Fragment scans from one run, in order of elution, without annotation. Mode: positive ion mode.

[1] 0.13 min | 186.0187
+ (below 4%):
146.060, 144.138, 127.086, 126.091, 123.080, 120.981, 101.071, 97.076, 88.022, 83.060, 61.040, 59.061
++ (4-15%):
125.986, 102.970, 99.055
+++ (15-50%):
143.997, 104.046
++++ (above 50% of base peak):
84.960

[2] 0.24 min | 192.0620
+ (below 4%):
152.118, 147.031, 125.107, 105.003, 86.993, 82.014
++ (4-15%):
151.035, 110.009, 100.024, 82.945
+++ (15-50%):
146.030, 129.020
++++ (above 50% of base peak):
128.019

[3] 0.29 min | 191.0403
+ (below 4%):
173.030, 151.036, 146.030, 104.053, 62.982
++ (4-15%):
191.040, 128.019, 90.977
++++ (above 50% of base peak):
82.945, 80.948

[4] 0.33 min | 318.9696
+ (below 4%):
147.839, 118.086, 53.029
++ (4-15%):
266.727, 236.998, 204.056, 198.086, 194.958, 154.098, 132.987, 95.060
+++ (15-50%):
138.907
++++ (above 50% of base peak):
203.053, 80.948

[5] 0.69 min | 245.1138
++ (4-15%):
238.904, 204.087, 192.789, 172.116, 163.034, 117.056, 59.991, 57.070
+++ (15-50%):
188.071, 163.003, 116.053
++++ (above 50% of base peak):
245.114

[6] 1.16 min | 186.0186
+ (below 4%):
165.794, 120.980, 100.075, 99.055, 89.946, 83.085, 72.081, 60.045
++ (4-15%):
146.060, 123.081, 102.970, 88.021, 81.070, 59.061
+++ (15-50%):
143.997, 125.986, 104.045
++++ (above 50% of base peak):
84.960

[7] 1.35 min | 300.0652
++ (4-15%):
259.039, 255.038, 254.059, 237.959, 212.935, 194.018, 147.953, 125.020, 118.937, 105.034, 62.982, 60.970
+++ (15-50%):
245.029, 192.033
++++ (above 50% of base peak):
254.033, 236.023, 210.043

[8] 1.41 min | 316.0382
++ (4-15%):
263.010, 256.998, 239.995, 238.988, 233.002, 232.025, 101.964
+++ (15-50%):
227.995, 221.985, 209.985, 208.006
++++ (above 50% of base peak):
231.022, 105.034

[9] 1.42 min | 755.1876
+ (below 4%):
416.085, 345.112, 277.050, 259.038, 255.037, 236.002, 228.054
++ (4-15%):
438.098, 353.081, 192.033
+++ (15-50%):
415.081, 398.074, 327.101, 254.034, 236.023, 210.044
++++ (above 50% of base peak):
397.071

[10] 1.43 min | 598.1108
++ (4-15%):
465.714, 393.075, 346.361, 332.367, 293.750, 240.003, 208.914, 133.820, 123.955
+++ (15-50%):
420.054, 276.016
++++ (above 50% of base peak):
419.053, 258.005

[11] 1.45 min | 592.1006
+ (below 4%):
329.958, 232.985
++ (4-15%):
412.037, 341.059, 340.051, 329.053, 310.038, 268.041, 208.006
+++ (15-50%):
413.043, 343.074, 328.050, 326.067, 118.065, 105.034
++++ (above 50% of base peak):
325.063

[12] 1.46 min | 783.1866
+ (below 4%):
472.286, 308.294, 254.224, 218.268, 189.105, 70.950, 60.908
++ (4-15%):
426.071, 225.032
+++ (15-50%):
425.071, 202.048
++++ (above 50% of base peak):
224.030

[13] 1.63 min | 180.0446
+ (below 4%):
140.082, 139.018, 138.102
++ (4-15%):
139.982, 116.002, 113.964, 106.037, 98.984
+++ (15-50%):
140.068, 97.991, 56.965
++++ (above 50% of base peak):
105.034

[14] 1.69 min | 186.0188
++ (4-15%):
177.961, 146.060, 143.997, 125.986, 123.080, 102.971, 101.857, 88.022, 82.945
+++ (15-50%):
104.045
++++ (above 50% of base peak):
84.960

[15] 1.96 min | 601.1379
+ (below 4%):
534.364, 156.011, 151.006
++ (4-15%):
324.058, 124.087
+++ (15-50%):
204.045
++++ (above 50% of base peak):
323.055, 279.091

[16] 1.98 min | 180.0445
+ (below 4%):
128.951, 111.092, 99.092, 74.097
++ (4-15%):
139.981, 139.018, 113.964, 106.037
+++ (15-50%):
140.068, 116.002, 98.984, 97.991
++++ (above 50% of base peak):
105.034, 56.965

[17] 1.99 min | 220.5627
+ (below 4%):
180.990, 97.991, 92.911, 90.977, 55.055
++ (4-15%):
215.128, 204.088, 180.066, 167.053, 157.974, 139.963, 128.951
+++ (15-50%):
111.969
++++ (above 50% of base peak):
105.034

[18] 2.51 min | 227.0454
++ (4-15%):
204.967, 169.977, 146.961, 143.997, 125.986, 116.997, 105.935, 102.970
+++ (15-50%):
186.956, 181.951, 128.951, 98.987, 90.977
++++ (above 50% of base peak):
186.019, 163.940, 163.003, 144.992, 84.960

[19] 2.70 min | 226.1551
++ (4-15%):
226.155, 181.013, 167.013, 162.007, 143.997, 135.007, 125.986, 116.997, 113.964, 102.970, 101.986, 98.986
+++ (15-50%):
144.992, 90.977
++++ (above 50% of base peak):
186.018, 163.003, 156.077, 84.960

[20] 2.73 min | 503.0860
++ (4-15%):
458.083, 409.770, 397.060, 369.065, 341.069, 340.085, 300.064, 287.065, 232.999, 186.991, 171.942, 170.997, 144.980
+++ (15-50%):
498.106, 317.068
++++ (above 50% of base peak):
463.096, 457.081, 299.059

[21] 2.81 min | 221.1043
++ (4-15%):
193.776, 192.238, 180.990, 180.065, 178.124, 176.054, 169.977, 129.979, 128.951, 116.997, 106.037, 97.992, 84.959
+++ (15-50%):
204.047, 157.974, 139.963, 111.968
++++ (above 50% of base peak):
105.034

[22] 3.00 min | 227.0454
++ (4-15%):
204.967, 181.014, 169.977, 146.961, 143.997, 116.997, 102.970, 98.986
+++ (15-50%):
181.951, 163.940, 128.951, 125.986, 90.977
++++ (above 50% of base peak):
186.956, 186.019, 163.003, 144.992, 84.960

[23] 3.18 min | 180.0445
+ (below 4%):
139.989, 139.076, 128.951, 120.052, 120.044, 116.972, 113.964, 111.092, 99.092
++ (4-15%):
120.015, 106.037
+++ (15-50%):
140.068, 139.018, 116.002, 98.984
++++ (above 50% of base peak):
105.034, 97.991, 56.965

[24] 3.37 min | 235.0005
++ (4-15%):
194.976, 193.974, 192.083, 190.125, 184.822, 170.944, 153.949, 148.039, 138.066, 124.912, 120.932, 116.018, 109.959, 63.004
+++ (15-50%):
170.957
++++ (above 50% of base peak):
195.087

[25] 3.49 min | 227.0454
++ (4-15%):
204.966, 167.013, 143.996, 125.986, 116.997, 98.987, 55.935
+++ (15-50%):
181.951, 169.977, 146.961, 128.951, 90.977
++++ (above 50% of base peak):
186.956, 186.019, 163.940, 163.003, 144.992, 84.960

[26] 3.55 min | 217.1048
++ (4-15%):
177.010, 176.013, 125.002, 84.960, 81.967, 71.029, 53.035
+++ (15-50%):
171.148, 158.003
++++ (above 50% of base peak):
217.105, 135.003

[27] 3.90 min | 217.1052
+ (below 4%):
196.832
++ (4-15%):
176.013, 174.954, 158.003, 151.938, 84.960
+++ (15-50%):
171.149
++++ (above 50% of base peak):
217.105, 135.003

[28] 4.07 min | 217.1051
+ (below 4%):
144.974, 110.960, 70.001
++ (4-15%):
174.954, 158.003, 87.103, 84.960
+++ (15-50%):
171.150
++++ (above 50% of base peak):
217.105, 135.003

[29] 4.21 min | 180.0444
+ (below 4%):
140.011, 138.102, 120.045, 115.047, 106.037
++ (4-15%):
128.951, 120.015, 116.972, 113.964
+++ (15-50%):
140.068, 139.988, 139.018, 116.002, 99.091
++++ (above 50% of base peak):
105.033, 98.984, 97.991, 56.965

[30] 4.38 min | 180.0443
+ (below 4%):
169.977, 120.053, 120.015, 115.047, 74.097
++ (4-15%):
128.951, 113.964, 106.037, 99.092
+++ (15-50%):
139.988, 139.018, 116.972, 116.002
++++ (above 50% of base peak):
140.068, 105.034, 98.984, 97.991, 56.965

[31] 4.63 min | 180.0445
+ (below 4%):
154.991, 139.086, 139.049, 138.055, 113.963, 74.097
++ (4-15%):
120.044, 120.015
+++ (15-50%):
140.068, 139.988, 139.018, 116.972, 116.002, 99.092
++++ (above 50% of base peak):
105.034, 98.984, 97.991, 56.965

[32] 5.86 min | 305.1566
+ (below 4%):
123.862, 112.917, 95.874, 86.067
+++ (15-50%):
224.029
++++ (above 50% of base peak):
305.157

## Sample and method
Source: Rattus norvegicus
MS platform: Q Exactive
Preparation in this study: Thermo Q Exactive, C18 reversed-phase UHPLC, positive polarity LC-MS/MS, 5 uL injection.
Sample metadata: material: plasma; method: C18 RP-UHPLC, Q Exactive, positive mode
